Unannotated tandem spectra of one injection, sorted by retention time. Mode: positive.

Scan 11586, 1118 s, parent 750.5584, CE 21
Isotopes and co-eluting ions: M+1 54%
- 88.1122;1000
- 89.1156;350
- 270.9532;240
- 274.9926;268
- 298.2759;260
- 407.0990;268
- 425.7408;271
- 529.1065;262
- 558.1832;294

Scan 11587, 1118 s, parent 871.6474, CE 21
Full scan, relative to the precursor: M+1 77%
- 97.0098;96
- 184.0133;99
- 195.9539;99
- 209.2012;1000
- 269.9995;89
- 270.0182;120
- 309.2643;102
- 318.7676;87
- 442.2017;97
- 683.7927;104
- 871.6437;109

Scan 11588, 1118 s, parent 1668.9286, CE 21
- 1321.1647;986
- 1529.3352;1000

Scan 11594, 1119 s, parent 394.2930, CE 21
- 71.0854;340
- 76.9798;373
- 119.9389;358
- 150.0266;573
- 151.0281;335
- 176.9412;334
- 193.1988;327
- 209.1175;1000
- 263.8066;327
- 338.1478;335
- 394.2966;410

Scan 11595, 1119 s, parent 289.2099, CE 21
- 83.0591;125
- 88.1120;1000
- 111.0508;128
- 112.0794;120
- 139.9038;135
- 143.1602;119
- 203.8535;130
- 278.1934;118

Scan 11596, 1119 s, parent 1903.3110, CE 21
- 267.6006;1000
- 366.9698;877
- 519.8823;738
- 762.8145;973

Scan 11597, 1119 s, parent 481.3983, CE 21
- 283.1750;610
- 318.7915;302
- 363.7897;1000
- 381.8004;419
- 422.8398;832
- 436.0148;113
- 440.8490;151

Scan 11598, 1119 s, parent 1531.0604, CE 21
- 152.0293;962
- 211.3921;904
- 271.3413;836
- 322.4733;954
- 335.8086;896
- 572.9791;964
- 701.0713;923
- 1224.4188;932
- 1300.8990;1000
- 1314.3617;975

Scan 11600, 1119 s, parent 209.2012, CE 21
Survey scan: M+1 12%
- 149.0234;41
- 167.0336;6
- 209.2010;1000

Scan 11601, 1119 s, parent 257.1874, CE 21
- 79.9976;10
- 88.9735;8
- 140.9254;8
- 155.8103;11
- 173.0287;9
- 195.0122;19
- 257.1875;1000

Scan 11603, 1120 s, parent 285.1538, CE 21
- 50.9323;100
- 76.9455;110
- 96.9517;119
- 116.9662;378
- 124.0687;102
- 133.8820;98
- 159.0131;532
- 196.9272;98
- 201.0603;439
- 203.8250;101
- 241.0915;279
- 243.1070;1000
- 285.1535;833

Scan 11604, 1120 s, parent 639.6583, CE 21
- 102.1276;1000
- 182.0695;142
- 284.7875;124
- 328.9665;124
- 455.1933;144
- 639.6596;272

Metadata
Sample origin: Homo sapiens; human cytomegalovirus
Acquired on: Thermo Orbitrap Exploris 240
This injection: material: cultured primary fibroblast cells; strain: primary human foreskin fibroblasts (HFF); method: positive mode, reversed phase C18; time: 72 hours post infection; treatment: HCMV infection with vehicle (water); sample source: Primary human fibroblast cells (HFF)
Data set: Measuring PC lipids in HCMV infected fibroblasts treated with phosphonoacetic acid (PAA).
